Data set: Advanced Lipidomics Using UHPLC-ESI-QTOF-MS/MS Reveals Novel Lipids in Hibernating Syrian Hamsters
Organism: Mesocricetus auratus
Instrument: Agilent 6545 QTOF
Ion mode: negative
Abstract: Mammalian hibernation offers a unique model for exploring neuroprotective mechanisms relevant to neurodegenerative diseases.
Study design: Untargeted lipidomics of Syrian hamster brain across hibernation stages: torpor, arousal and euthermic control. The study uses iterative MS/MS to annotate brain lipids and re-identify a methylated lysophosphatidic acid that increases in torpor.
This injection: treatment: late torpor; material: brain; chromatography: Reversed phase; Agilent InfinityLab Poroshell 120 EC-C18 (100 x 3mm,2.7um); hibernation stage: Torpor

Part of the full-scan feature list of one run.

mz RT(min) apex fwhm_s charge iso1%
101.933 8.45 2.6e3 58 - -
1516.012 8.45 1.2e3 6 1 92
994.527 8.45 8.9e2 9 - -
102.931 8.45 8.7e2 18 - -
221.154 8.45 8.5e2 8 - -
291.199 8.46 4.3e3 12 - -
622.270 8.46 2.3e3 8 1 30
682.291 8.46 1.6e3 9 1 29
540.268 8.46 1.4e3 10 - -
1006.595 8.46 8.5e2 12 - -
1198.514 8.46 8.1e2 11 - -
831.496 8.47 2.2e3 9 - -
319.230 8.47 1.7e3 12 1 22
868.507 8.47 1.1e3 10 1 60
764.294 8.47 1.1e3 10 - -
842.591 8.48 6.0e3 12 - -
305.214 8.48 4.0e3 10 - -
468.281 8.48 3.5e3 7 - -
867.593 8.48 2.0e3 13 - -
936.514 8.48 1.5e3 9 1 55
519.287 8.48 1.4e3 82 - -
844.490 8.48 1.2e3 8 - -
850.497 8.48 1.0e3 9 1 71
1156.524 8.48 1.0e3 10 - -
950.510 8.48 1.0e3 11 1 54
383.315 8.48 1.0e3 30 - -
886.475 8.48 8.4e2 9 1 80
993.524 8.49 2.6e3 8 - -
790.535 8.49 2.5e3 15 1 44
1494.030 8.49 1.2e3 6 1 100
804.471 8.49 1.2e3 9 - -
518.295 8.49 1.1e3 19 - -
853.513 8.49 1.0e3 8 - -
786.275 8.49 9.8e2 11 1 38
926.502 8.49 8.9e2 10 - -
171.138 8.49 8.9e2 4 - -
841.529 8.49 8.1e2 7 - -
600.288 8.49 1.8e3 9 1 35
924.593 8.49 1.6e3 11 1 56
704.273 8.49 1.4e3 10 1 36
776.523 8.50 4.5e3 9 1 53
787.556 8.50 4.4e3 9 1 45
843.594 8.50 3.1e3 11 1 33
1074.523 8.50 2.4e3 10 1 76
812.544 8.50 1.9e3 25 - -
855.513 8.50 1.4e3 9 - -
892.473 8.50 1.1e3 10 1 59
771.521 8.51 1.3e3 6 - -
102.974 8.51 9.0e2 14 - -
948.592 8.51 8.9e2 16 - -
866.590 8.52 3.7e3 15 - -
813.548 8.52 1.9e3 10 - -
858.524 8.53 2.9e3 16 1 47
763.512 8.53 1.2e3 8 - -
395.313 8.54 2.7e3 38 - -
517.297 8.55 1.4e3 39 - -
940.527 8.55 1.3e3 17 - -
945.567 8.56 1.0e3 11 1 82
471.280 8.57 1.0e3 57 - -
836.543 8.58 6.7e3 18 - -
582.369 8.59 9.1e2 59 - -
752.522 8.60 1.1e3 5 1 50
890.601 8.61 6.6e3 9 1 57
776.579 8.64 1.1e3 10 - -
171.065 8.65 2.0e3 119 - -
566.283 8.65 1.2e3 12 1 35
185.081 8.65 1.0e3 84 - -
880.525 8.66 2.4e3 11 1 45
119.923 8.66 2.0e3 58 - -
672.496 8.66 1.6e3 8 1 39
839.586 8.66 1.3e3 5 - -
790.309 8.66 1.0e3 10 - -
962.528 8.66 9.6e2 11 - -
937.536 8.67 4.6e3 11 1 29
855.591 8.67 1.2e3 5 - -
889.581 8.67 1.0e3 13 - -
102.974 8.67 9.5e2 9 - -
1018.536 8.68 3.7e3 11 1 53
1100.539 8.68 2.0e3 11 1 60
648.285 8.68 2.0e3 11 1 29
708.307 8.68 1.3e3 11 1 31
126.058 8.68 9.0e2 8 - -
1182.540 8.68 8.0e2 13 1 78
626.303 8.69 1.3e3 10 1 41
894.522 8.69 1.2e3 10 - -
730.289 8.69 1.1e3 11 - -
802.546 8.69 9.0e2 10 1 63
918.487 8.69 9.9e2 10 1 52
903.568 8.70 2.8e3 7 1 43
857.515 8.70 1.7e3 10 - -
787.586 8.70 1.3e3 6 - -
816.550 8.70 1.2e3 9 1 61
830.488 8.70 1.1e3 11 - -
862.516 8.70 1.0e3 7 - -
942.005 8.70 9.5e2 68 - -
976.525 8.70 9.0e2 10 - -
1048.805 8.70 8.8e2 6 1 60
1068.772 8.70 8.5e2 6 1 73
874.534 8.71 3.0e3 7 1 56
782.564 8.71 1.4e3 6 - -
788.586 8.72 4.3e3 6 1 52
827.601 8.72 3.9e3 7 - -
824.585 8.72 2.5e3 10 1 64
966.610 8.72 2.2e3 9 - -
988.591 8.72 1.8e3 9 1 51
1516.117 8.72 1.5e3 6 1 116
1020.773 8.72 1.3e3 6 1 60
1034.790 8.72 1.2e3 6 1 74
768.580 8.72 1.2e3 7 1 55
870.506 8.72 9.6e2 12 - -
884.607 8.73 5.5e3 9 1 56
902.565 8.73 4.7e3 7 - -
813.569 8.73 2.2e3 10 1 62
115.920 8.73 1.6e3 37 - -
824.510 8.73 1.5e3 7 1 47
1054.758 8.73 9.9e2 5 - -
396.315 8.73 8.6e2 35 - -
941.003 8.74 4.7e3 99 - -
906.590 8.74 1.6e3 9 - -
441.262 8.74 1.4e3 37 - -
242.176 8.74 1.0e3 21 - -
826.550 8.74 9.8e2 5 1 75
822.518 8.74 1.3e3 9 - -
967.613 8.74 1.2e3 9 1 37
681.530 8.74 1.1e3 51 1 59
870.644 8.74 1.1e3 6 1 44
455.278 8.74 1.0e3 66 - -
1020.541 8.74 8.6e2 10 - -
831.597 8.74 8.1e2 12 - -
470.278 8.75 3.1e3 59 - -
904.617 8.75 1.9e3 10 1 73
341.268 8.75 8.5e2 24 - -
846.525 8.76 1.6e3 9 1 61
187.096 8.76 1.3e3 104 - -
907.592 8.77 9.9e2 8 - -
928.526 8.78 8.6e2 9 - -
741.526 8.79 1.6e3 10 - -
830.520 8.80 2.7e3 14 - -
850.594 8.80 9.2e2 15 1 61
912.529 8.81 1.2e3 9 1 49
228.938 8.83 9.8e2 8 - -
117.018 8.84 1.1e3 10 - -
831.530 8.84 1.4e3 10 - -
130.943 8.85 8.4e2 10 - -
624.524 8.86 1.1e3 7 - -
968.521 8.88 3.5e3 8 1 50
1092.240 8.88 2.7e3 7 1 72
622.270 8.88 1.7e3 7 1 37
540.267 8.88 1.5e3 6 1 37
820.775 8.88 1.4e3 8 1 59
668.455 8.88 1.2e3 8 1 65
166.041 8.89 2.1e3 9 - -
1050.524 8.89 2.1e3 7 1 54
828.711 8.89 9.0e2 8 - -
265.007 8.89 8.4e2 3 - -
497.436 8.89 8.4e2 8 - -
1121.262 8.89 1.6e3 8 1 66
696.486 8.89 1.6e3 8 1 55
728.522 8.89 1.3e3 11 1 60
600.288 8.89 1.2e3 7 - -
618.429 8.89 1.2e3 8 - -
807.498 8.89 1.2e3 8 - -
704.273 8.89 1.1e3 5 1 30
700.516 8.89 1.1e3 12 - -
616.430 8.89 1.1e3 8 - -
582.508 8.89 9.7e2 9 - -
1132.525 8.89 9.2e2 6 1 56
868.472 8.89 9.0e2 7 - -
780.471 8.89 8.4e2 8 1 55
1091.240 8.90 3.6e3 8 - -
621.523 8.90 2.9e3 8 - -
1089.241 8.90 2.9e3 7 1 108
814.695 8.90 1.1e3 8 1 66
792.744 8.90 9.7e2 9 - -
297.046 8.91 5.8e3 9 1 31
158.974 8.92 1.4e3 13 - -
820.489 8.92 8.1e2 7 - -
149.009 8.93 6.6e3 9 1 15
752.522 8.93 4.5e3 9 1 45
471.334 8.93 1.6e3 239 - -
831.592 8.93 8.6e2 13 - -
826.594 8.94 1.1e3 8 - -
226.026 8.94 9.8e2 9 - -
780.514 8.94 1.6e3 9 1 51
955.623 8.95 1.5e3 9 - -
167.037 8.95 1.5e3 10 - -
1035.620 8.96 4.7e3 7 1 60
831.509 8.96 8.4e2 3 - -
1453.109 8.96 8.2e2 6 1 121
1117.623 8.97 1.9e3 7 1 68
890.600 8.97 1.8e3 8 1 59
975.598 8.97 1.3e3 6 1 52
624.505 8.97 1.3e3 7 1 55
848.582 8.97 1.0e3 8 - -
186.112 8.97 8.4e2 6 - -
893.597 8.98 2.3e3 7 1 56
897.608 8.98 1.5e3 8 1 69
811.593 8.98 1.5e3 8 1 63
726.507 8.98 1.5e3 8 - -
979.611 8.98 1.2e3 8 - -
847.569 8.98 1.0e3 7 - -
644.502 8.98 9.9e2 7 - -
765.567 8.99 2.1e3 7 - -
747.520 8.99 1.7e3 10 - -
842.591 8.99 1.3e3 10 1 70
814.606 8.99 1.2e3 8 - -
1520.208 8.99 9.7e2 4 1 90
1057.602 8.99 8.5e2 6 - -
815.606 8.99 4.2e3 7 1 44
766.539 9.00 3.7e3 11 1 60
715.575 9.00 1.0e3 8 1 53
790.539 9.01 6.0e3 9 1 43
872.539 9.01 9.1e2 9 - -
942.543 9.01 8.7e2 10 1 62
640.559 9.01 8.1e2 5 - -
774.543 9.02 6.0e3 9 - -
813.569 9.02 1.3e3 10 - -
860.541 9.03 1.9e3 18 1 54
1523.172 9.03 1.5e3 7 1 84
1605.176 9.04 8.2e2 6 1 89
495.441 9.04 9.6e2 29 - -
102.974 9.04 8.0e2 19 - -
730.471 9.07 9.1e2 12 - -
1120.586 9.08 1.7e3 13 1 61
896.559 9.08 1.5e3 14 - -
850.534 9.08 1.1e3 12 1 56
770.529 9.08 9.3e2 12 - -
769.536 9.08 8.8e2 13 - -
1038.584 9.09 4.5e3 12 - -
1526.136 9.09 2.5e3 7 1 94
639.567 9.09 1.4e3 16 1 51
817.572 9.09 1.4e3 12 - -
877.554 9.09 1.2e3 16 - -
890.555 9.09 9.0e2 11 - -
1608.137 9.09 1.3e3 7 1 85
978.563 9.09 9.2e2 10 1 47
1040.589 9.09 8.3e2 15 - -
1564.090 9.10 1.3e3 9 1 95
958.587 9.11 2.2e3 11 1 33
718.538 9.11 9.4e2 13 - -
1482.088 9.12 3.2e3 8 1 97
768.533 9.12 2.2e3 11 - -
801.563 9.12 1.2e3 10 - -
1039.587 9.13 2.3e3 12 - -
729.468 9.13 2.2e3 11 - -
900.574 9.13 2.0e3 10 - -
832.535 9.14 3.9e3 12 1 34
833.452 9.14 1.5e3 13 - -
769.602 9.14 1.9e3 11 - -
983.019 9.14 1.9e3 4 - -
1499.066 9.14 1.0e3 7 1 51
868.607 9.15 5.0e3 13 1 52
856.528 9.15 2.7e3 13 1 53
804.575 9.15 1.2e3 9 1 51
1076.540 9.15 1.2e3 10 1 61
901.577 9.15 8.9e2 8 - -
995.540 9.16 1.5e3 11 1 54
470.278 9.16 9.5e2 12 - -
912.533 9.17 6.8e3 11 1 54
768.598 9.17 4.1e3 8 - -
888.622 9.17 3.0e3 8 1 57
950.610 9.17 1.3e3 13 - -
846.507 9.17 1.2e3 11 - -
828.619 9.17 1.2e3 7 1 57
566.283 9.17 1.1e3 10 - -
761.531 9.17 1.0e3 11 - -
1498.062 9.17 8.6e2 7 - -
831.591 9.18 1.5e3 7 1 54
648.285 9.18 1.3e3 8 - -
994.536 9.19 2.8e3 9 - -
151.995 9.19 1.5e3 10 - -
938.534 9.19 1.1e3 16 1 52
626.303 9.19 9.1e2 10 - -
806.488 9.19 8.3e2 11 1 54
892.529 9.19 2.2e3 9 1 55
760.527 9.20 2.2e3 13 - -
866.572 9.20 8.0e2 8 - -
810.525 9.21 5.6e3 10 1 44
628.550 9.21 1.2e3 6 - -
974.532 9.21 9.7e2 9 1 60
811.606 9.22 1.4e3 9 - -
1476.121 9.22 8.7e2 6 - -
812.603 9.23 6.1e3 8 1 45
791.597 9.23 1.4e3 7 - -
762.564 9.24 7.0e3 8 1 47
1056.612 9.24 1.6e3 7 - -
806.529 9.24 8.0e2 7 1 54
1508.104 9.24 1.2e3 6 1 86
772.591 9.25 1.0e3 7 - -
840.579 9.26 4.1e3 8 1 47
764.564 9.26 2.4e3 8 1 56
512.352 9.26 1.4e3 124 - -
903.570 9.26 1.1e3 3 - -
1477.125 9.26 8.4e2 7 - -
974.609 9.27 4.6e3 8 1 62
1057.615 9.27 1.0e3 7 - -
925.591 9.28 1.0e3 18 - -
647.539 9.30 3.2e3 12 - -
1312.055 9.30 1.0e3 6 1 92
581.393 9.31 1.6e3 43 1 32
983.017 9.32 2.1e3 3 - -
590.512 9.32 1.0e3 12 1 49
167.975 9.33 1.5e3 16 - -
854.726 9.33 1.1e3 11 1 57
579.393 9.34 6.8e3 78 - -
646.552 9.34 1.4e3 6 - -
582.525 9.34 1.3e3 11 - -
840.710 9.34 1.2e3 13 - -
985.599 9.34 8.6e2 20 - -
740.522 9.34 1.3e3 9 1 52
565.529 9.34 8.6e2 8 - -
608.524 9.35 3.6e3 9 1 48
846.791 9.35 1.3e3 10 1 64
1581.174 9.36 1.9e3 10 1 37
744.554 9.36 1.8e3 15 1 63
1660.169 9.37 3.6e3 11 1 96
795.550 9.37 1.8e3 20 - -
123.968 9.37 1.6e3 15 - -
690.507 9.37 1.5e3 8 - -
168.971 9.38 5.1e3 37 - -
580.395 9.38 3.2e3 56 - -
846.593 9.38 1.1e3 14 - -
621.473 9.39 5.0e3 25 - -
774.543 9.39 6.4e3 11 1 52
796.546 9.39 1.4e3 15 1 47
882.546 9.39 1.1e3 19 - -
859.550 9.39 8.6e2 20 - -
822.599 9.41 2.2e3 14 - -
843.589 9.41 2.0e3 17 - -
822.571 9.41 1.6e3 17 - -
794.548 9.42 3.0e3 22 - -
858.548 9.42 1.7e3 17 - -
798.581 9.42 1.1e3 12 - -
984.603 9.44 2.9e3 18 - -
756.487 9.44 1.2e3 20 - -
998.573 9.44 8.4e2 20 - -
916.569 9.44 1.3e3 15 - -
924.589 9.44 9.3e2 17 - -
837.486 9.45 1.1e3 20 1 57
918.620 9.45 1.0e3 10 - -
1064.599 9.47 5.5e3 19 1 57
755.483 9.47 2.9e3 18 - -
848.540 9.47 1.8e3 9 1 61
726.534 9.47 1.3e3 20 1 27
751.546 9.48 2.1e3 10 1 30
876.546 9.48 1.7e3 25 - -
903.570 9.48 1.4e3 6 - -
1146.601 9.49 2.0e3 12 1 49
922.575 9.49 1.9e3 19 1 57
859.468 9.49 1.8e3 8 1 64
1004.577 9.49 8.7e2 20 - -
294.178 9.49 1.1e3 6 - -
941.472 9.49 9.3e2 8 1 48
725.531 9.50 4.7e3 14 - -
723.518 9.50 1.4e3 12 - -
806.531 9.52 1.3e3 9 1 46
102.974 9.52 9.2e2 9 - -
111.004 9.53 2.6e3 98 - -
622.477 9.53 1.7e3 9 - -
760.527 9.54 4.7e3 10 1 48
1550.114 9.54 2.1e3 8 1 96
1632.117 9.55 8.7e2 8 - -
814.559 9.56 4.6e3 36 1 48
848.498 9.56 1.3e3 11 - -
1633.120 9.58 9.3e2 7 - -
898.536 9.59 4.2e3 10 1 45
1582.083 9.59 2.3e3 7 1 94
897.539 9.59 1.1e3 10 - -
888.519 9.59 1.7e3 12 1 50
1604.065 9.59 1.6e3 8 1 108
970.531 9.59 9.5e2 11 1 55
221.153 9.59 8.9e2 19 - -
277.183 9.60 5.6e3 23 - -
744.598 9.60 3.1e3 9 - -
960.605 9.60 1.8e3 10 1 61
912.533 9.60 1.2e3 10 - -
894.523 9.60 1.0e3 12 1 60
1036.547 9.61 3.8e3 11 1 61
875.531 9.61 2.2e3 6 - -
981.542 9.61 1.0e3 8 - -
1577.133 9.61 9.0e2 6 - -
666.296 9.62 1.7e3 11 - -
807.594 9.62 1.6e3 7 - -
804.619 9.62 1.2e3 8 1 60
830.612 9.62 8.7e2 7 1 70
1118.550 9.63 1.6e3 13 1 60
745.602 9.63 1.5e3 9 - -
644.315 9.63 1.4e3 10 - -
584.293 9.63 1.2e3 12 - -
1576.130 9.64 8.5e2 9 - -
470.301 9.64 8.2e2 13 - -
846.612 9.65 4.6e3 16 - -
986.620 9.65 3.3e3 10 1 63
875.553 9.65 1.8e3 9 - -
780.574 9.65 1.2e3 8 - -
994.536 9.65 8.4e2 13 - -
736.527 9.67 1.7e3 11 1 59
726.317 9.67 1.1e3 11 - -
926.609 9.68 7.3e3 17 1 58
523.451 9.68 2.9e3 10 - -
